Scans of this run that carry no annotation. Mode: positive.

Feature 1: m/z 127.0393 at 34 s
127.0380	100
109.0126	4
108.0459	6
102.9697	5
100.0751	7
98.9879	7
86.9448	6
84.9597	21
81.0749	4

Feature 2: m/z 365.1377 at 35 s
365.1332	100
339.2215	17
338.0558	11
333.1281	5
318.0455	5
306.9938	5
293.9219	8
271.9701	7
271.9030	6
264.0176	4
252.0489	5
201.0351	7
185.0412	5
184.1047	4
165.0287	5
126.0608	7
100.0745	6
83.0214	5

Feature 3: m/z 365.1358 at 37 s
365.1396	100
361.0041	4
357.2362	5
355.2130	4
347.0521	6
339.8127	5
337.2064	12
320.0284	5
318.0638	4
283.0277	5
256.9556	6
249.0412	6
245.9518	8
225.0200	7
205.0048	6
196.9777	5
193.0005	4
190.0174	5
166.9290	4
161.9884	4
145.1006	5
95.0475	6

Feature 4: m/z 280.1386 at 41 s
280.1377	9
273.1128	4
273.0062	4
271.1628	5
267.0535	4
265.0312	4
264.1176	4
263.2428	5
254.9854	4
238.9843	5
236.0294	4
235.1437	7
201.0471	4
195.0227	4
183.0781	4
181.9694	4
174.9700	4
159.0136	5
158.9270	4
150.0626	27
147.0285	4
137.0781	18
136.0760	100
136.0435	5
133.0314	11
130.0496	7
125.1371	7
124.0252	5
119.0468	4
118.8602	6
116.0691	35
104.0536	17
95.0795	4
89.1052	4
85.0991	6
84.0342	4

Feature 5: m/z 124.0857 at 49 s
124.0876	100
120.9817	8
114.9654	9
81.9966	9

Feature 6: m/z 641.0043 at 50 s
638.3741	49
638.2604	51
622.0364	86
612.9164	69
599.8749	49
598.9631	51
587.7497	57
560.5793	51
539.7280	51
518.8365	49
507.9065	49
477.0699	51
475.4702	60
464.9731	49
457.1421	60
428.9827	77
409.8470	77
406.9302	60
398.0653	60
397.0490	97
393.9687	51
384.8602	100
377.4565	97
371.0834	94
357.9143	97
337.1206	66
328.1058	49
326.9618	57
291.1034	60
287.1387	60
274.1702	97
263.0002	69
224.9853	71
209.9407	54
191.0421	97
168.0665	54

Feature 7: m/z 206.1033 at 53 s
189.0768	10
188.0708	100
188.0416	3
170.0582	6
159.0909	6
147.0648	8
146.0618	44
144.0812	13
143.0724	4
132.0798	7
118.0641	10
116.0631	4

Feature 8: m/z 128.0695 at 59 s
128.0688	100
106.9924	26

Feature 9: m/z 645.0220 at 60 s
635.0728	18
628.9856	20
622.0319	18
614.3599	18
601.9973	20
568.2473	27
543.8619	16
542.2847	17
525.2202	27
521.1649	16
516.9627	18
514.9671	17
481.8142	18
480.8961	19
478.0138	17
442.1887	17
441.1277	26
440.9084	15
397.9572	18
386.9663	23
365.0377	25
363.2731	35
357.3190	30
356.8082	17
337.1001	100
334.0996	26
331.9539	21
331.2075	21
318.1477	18
267.9343	16
217.9877	17
175.0631	29
170.0560	22
156.0677	24
149.0581	24

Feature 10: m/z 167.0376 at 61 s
167.0363	9
162.0063	20
157.0084	7
151.0942	8
150.0556	6
149.0487	7
149.0206	6
147.0428	11
144.9672	6
144.0461	12
143.9977	14
143.9692	7
143.0433	7
139.0944	6
130.0651	8
125.9866	22
124.0901	21
120.0829	5
102.9699	24
84.9597	100

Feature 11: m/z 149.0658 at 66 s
137.0036	14
134.9996	20
132.0049	12
130.0113	12
122.0203	33
106.0347	17
105.0329	100
97.9920	11
97.0060	12

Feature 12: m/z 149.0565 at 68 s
149.0597	100
132.0070	2
127.0154	3
126.9735	3
106.0375	2
105.0346	12
104.0086	2
102.9481	2
98.0157	3
84.9614	3
80.9908	2

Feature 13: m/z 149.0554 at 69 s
145.0632	12
140.9905	11
138.0354	18
132.0108	13
131.9357	19
130.9633	21
130.0858	12
130.0528	8
127.0744	10
127.0085	13
125.0496	12
122.0166	24
113.0218	11
111.0797	9
106.0349	11
105.0329	100
104.0283	15
88.0795	10
84.9601	20
84.0453	17

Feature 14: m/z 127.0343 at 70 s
116.0015	23
109.0285	41
102.9686	77
84.9592	100
83.0490	35

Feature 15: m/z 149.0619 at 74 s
149.0597	100
132.0044	4
131.0499	2
130.9859	2
130.0861	3
130.0484	2
126.9724	2
123.0154	3
122.0295	4
106.0391	2
105.0320	12
99.0457	2
99.0036	2
88.9513	2
84.9606	3
77.0372	2

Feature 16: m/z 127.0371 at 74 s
127.0395	100
110.0604	5
102.9696	3
85.9646	3
84.9601	27
84.9411	8
81.0328	7

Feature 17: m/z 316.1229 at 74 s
150.0639	18
149.0603	100
105.0324	11

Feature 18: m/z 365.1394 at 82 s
360.2264	39
355.2172	41
352.8789	57
336.0620	39
300.0951	52
296.9384	50
295.9922	54
287.1870	100
277.1109	83
265.9515	37
264.0541	46
254.0131	63
234.9320	52
221.0953	59
205.1033	37
201.0058	35
200.9459	61
151.0960	41
134.9991	76
133.0787	35
126.0566	67
125.0339	80
105.0398	37
96.0859	54
85.0642	61

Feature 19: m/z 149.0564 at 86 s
149.0595	100
141.8502	2
137.0040	2
132.0012	4
130.9947	2
130.0872	2
130.0288	2
127.0099	3
122.0159	2
116.0607	2
115.9844	3
106.0247	2
105.0336	21
99.0028	2
97.0039	1
88.9509	2
88.0149	2
84.9573	2
84.0326	2

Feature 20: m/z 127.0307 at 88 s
122.0189	25
104.9670	18
102.9714	68
84.9587	100
84.0460	21

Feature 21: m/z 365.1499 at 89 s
361.6837	66
351.0870	69
337.2069	60
337.1736	46
325.9824	66
323.8148	66
317.0338	89
314.1079	60
301.0415	80
296.9538	57
296.8628	100
285.8661	51
262.9445	74
257.0420	57
238.8802	49
231.0551	71
141.0521	54

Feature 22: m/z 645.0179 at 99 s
643.4891	33
642.7583	24
641.4980	23
640.9855	34
628.5323	28
616.6890	54
602.2227	27
582.4634	45
560.5158	22
514.2266	31
501.0791	29
485.6789	24
475.9916	38
462.4554	44
450.8259	22
426.4723	27
404.9305	27
402.0518	29
380.9761	28
378.0011	24
373.9463	43
352.8642	22
345.0612	21
337.1075	100
322.8774	22
319.0438	41
306.9158	28
304.8557	21
298.0856	21
295.0078	30
265.9939	23
218.0414	28
204.1075	27
188.0567	44
142.0362	24
138.0525	30

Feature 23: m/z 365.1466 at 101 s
363.1863	64
363.1102	55
359.2530	76
349.2066	55
342.1757	58
329.0965	73
319.9307	73
299.8530	100
299.1975	73
299.1532	70
292.9109	73
258.8621	58
257.1208	76
250.9477	58
245.0028	88
243.1070	85
243.0238	55
230.9217	76
219.0331	73
217.0744	61
217.0118	70
213.0832	97
176.0435	52
175.1090	88
162.9246	55
105.0312	55
100.0730	76

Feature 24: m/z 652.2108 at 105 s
635.8470	3
541.2678	3
416.2021	5
402.8734	3
381.1840	3
340.3100	3
339.1067	15
338.1040	25
337.1049	100
337.0360	3
314.1540	4
260.1323	4
208.0553	3
168.0727	6

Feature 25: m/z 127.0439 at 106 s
109.0273	22
99.0443	23
84.9607	100
81.0346	39

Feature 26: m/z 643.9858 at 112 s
641.3245	37
625.8795	48
603.0299	37
602.0207	94
591.1130	33
582.5023	35
581.8895	33
576.7802	78
559.9146	39
515.2845	44
496.0288	57
486.9602	57
471.4460	44
468.4739	100
466.8455	37
454.2191	43
442.0106	44
429.9855	44
405.0330	35
401.9491	44
392.9148	59
390.9226	41
328.9592	44
310.0343	44
308.0775	48
293.0806	44
290.9717	56
285.9943	44
276.0134	65
267.0154	48
248.0571	31
214.9633	44
168.0649	33
150.0936	46
149.0466	48
83.0200	59

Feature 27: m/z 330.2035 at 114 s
328.1100	3
323.8976	4
323.1258	4
320.9633	4
268.9575	4
221.0294	4
216.0400	3
214.0704	4
211.1415	5
207.1399	4
183.1505	5
176.9372	4
167.0705	3
150.0618	6
149.0594	100
149.0275	4
140.9953	4
136.0603	5
126.0568	7
124.9914	3
105.0348	4
86.0949	5
84.0465	4

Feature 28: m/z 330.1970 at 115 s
326.9397	4
316.1203	5
312.1785	5
309.0502	4
305.0998	6
300.8886	7
279.1452	6
274.1616	4
262.9154	4
255.1512	4
254.9927	5
245.0626	4
238.9715	7
229.0944	5
211.1432	12
201.0680	8
197.0933	4
195.1160	6
190.9932	6
183.1496	7
181.0674	5
167.9455	6
165.0512	6
163.1225	5
156.0784	9
155.0133	5
150.0605	16
149.0598	100
137.1235	6
126.0271	7
120.0807	6
118.0786	7
116.0723	6
105.0334	17
98.0658	4
83.0905	6

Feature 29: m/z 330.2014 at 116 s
330.1987	6
316.2970	3
313.0242	8
295.1620	6
285.0421	6
284.2660	5
274.1613	11
230.9306	7
228.1297	4
219.1109	6
218.7626	6
207.0188	3
205.1858	5
198.0000	5
197.1246	4
195.1415	4
195.1147	10
195.0628	5
165.1278	5
165.0544	4
161.0107	6
156.0806	11
153.0252	7
150.0587	6
149.0604	100
128.1120	5
126.0570	4
105.0407	6
102.0525	7
86.1000	11

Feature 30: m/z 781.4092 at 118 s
781.4107	100
659.0917	8
644.0028	6
610.3267	6
595.3416	6
595.2972	15
586.0466	7
554.3013	9
553.2843	7
515.8317	8
497.6659	7
471.2346	8
460.9314	7
460.1333	6
457.0898	6
443.8538	8
422.9659	8
407.0636	6
396.0600	9
391.2050	6
367.1977	29
363.1318	6
361.2272	7
355.1945	7
328.1586	8
303.1581	6
299.9946	7
261.0656	7
244.9237	9
201.1203	6
187.1087	25
181.1026	16
169.0946	10
157.0467	9
138.0475	8
80.9467	6

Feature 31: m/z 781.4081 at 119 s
781.4059	100
759.2199	5
688.6577	5
656.8872	5
641.0386	5
580.8129	5
566.4872	5
555.3005	5
553.4575	5
553.2911	7
540.5838	5
539.9666	5
486.2183	5
485.0974	5
470.0250	5
452.9309	5
438.5060	6
421.5032	5
418.7788	5
385.2135	5
369.2032	5
368.2010	5
367.1954	7
366.1363	5
355.1978	20
327.1742	5
278.1456	5
269.0656	6
229.1067	8
202.1305	6
201.1272	9
199.1100	15
188.1063	7
187.1093	27
162.0551	6
138.0574	5

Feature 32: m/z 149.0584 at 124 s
149.0600	100
138.0414	5
132.0578	7
132.0055	8
105.0324	17
88.0129	5
74.9551	9

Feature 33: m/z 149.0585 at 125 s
149.0585	100
147.0311	6
132.0437	5
122.0206	7
105.0335	18
103.0085	3
95.0581	5

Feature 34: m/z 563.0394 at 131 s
560.3502	9
525.4892	7
523.1232	6
502.5976	8
488.5529	6
482.5375	5
476.8972	8
461.1940	8
443.0307	9
378.0745	10
361.9002	9
352.4336	6
351.0096	6
337.2056	6
333.0159	6
310.9957	7
305.3093	5
295.1507	5
295.0154	18
294.0185	17
293.0156	100
292.9817	14
285.0503	5
271.9870	6
271.0294	11
270.9980	7
264.9683	6
240.0083	6
229.0456	6
199.9595	7
193.0004	9
179.0022	8
163.0270	6
153.1008	5
144.0656	6
124.0205	6

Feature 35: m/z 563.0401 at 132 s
555.8630	7
543.9136	9
534.5375	5
522.9536	6
505.0221	7
501.9979	7
497.8907	5
496.2512	5
491.4860	5
488.6968	6
479.9431	6
474.3052	5
473.8353	6
443.9962	7
428.6964	5
408.4972	8
383.1463	7
374.9686	5
351.0693	5
345.0014	6
339.0702	5
337.1049	7
313.0224	6
311.0214	12
295.1513	5
295.0100	9
294.0191	11
293.0149	100
290.9887	5
290.0182	8
289.0032	6
187.0988	9
172.9495	8
168.0581	5
157.0146	7
92.0261	7

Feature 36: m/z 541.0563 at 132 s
498.9200	7
489.5032	9
488.3788	9
484.9622	11
471.7814	11
471.0465	8
470.0479	11
468.9293	12
467.5588	9
439.1870	8
412.9538	10
412.8803	8
379.0148	13
373.9995	9
346.0054	8
337.2273	9
337.1049	9
333.9625	10
324.1521	8
289.9465	11
273.0401	15
272.0065	8
271.0317	100
267.0114	8
258.0242	11
231.0528	7
189.0589	9
158.9281	9
158.0077	14
157.0163	10
156.0503	8
156.0117	61
154.9409	8
145.0495	7
144.0643	9
108.0429	8

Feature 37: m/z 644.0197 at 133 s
641.5011	94
640.9990	100
621.9618	46
587.7124	42
585.0070	42
582.1404	48
571.8434	62
557.3488	46
536.6312	60
530.7377	46
514.4548	44
513.5848	40
511.7191	48
501.7805	52
486.7482	50
465.0247	46
398.0090	56
393.9668	40
393.1397	58
375.9864	54
363.0798	73
363.0107	40
346.0347	46
337.1040	54
333.2091	58
328.0150	40
322.0057	75
278.0594	46
276.9278	40
271.0367	46
255.0205	46
244.8977	44
235.0600	52
219.0157	40
202.9730	58
192.8650	54

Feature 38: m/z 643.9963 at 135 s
641.0062	100
638.9238	34
632.3317	30
622.0286	39
595.3179	38
593.5910	26
575.4839	49
551.7346	25
540.7557	26
539.9859	33
537.2193	32
536.9105	41
529.3561	33
509.8731	32
505.7500	34
479.6513	25
479.5624	34
460.5249	34
431.9671	26
421.1781	53
402.1805	30
389.3218	38
384.1050	25
369.9842	25
367.2440	28
346.0530	33
341.1301	41
338.1769	33
337.1030	41
330.1259	29
329.0240	26
262.0430	29
248.9097	26
208.9933	30
197.0545	28
122.0687	30

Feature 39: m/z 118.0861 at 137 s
118.1245	12
118.0861	100
117.2645	3

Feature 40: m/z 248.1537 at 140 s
248.1519	54
240.1368	16
237.0954	6
230.1987	6
229.2029	23
228.1500	9
227.8502	6
227.1481	15
226.0922	23
225.0923	100
224.8697	6
218.1424	11
215.0221	13
211.0730	6
210.1056	6
207.0145	9
204.0532	12
197.0656	7
188.0017	6
183.1206	14
178.0776	6
156.1090	6
155.1130	19
155.0046	7
152.0633	8
150.0353	11
146.0351	8
131.0499	10
124.0902	12
121.0255	9
120.0597	8
117.0159	7
115.1051	7
113.0705	6
110.0940	6
104.0621	8

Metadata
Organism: Homo sapiens
Acquired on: impact
Time: day 0
Extract: ethanol-water (9:1)
Material: feces
Method: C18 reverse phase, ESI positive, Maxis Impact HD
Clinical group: healthy
Data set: Malawi Legume Study
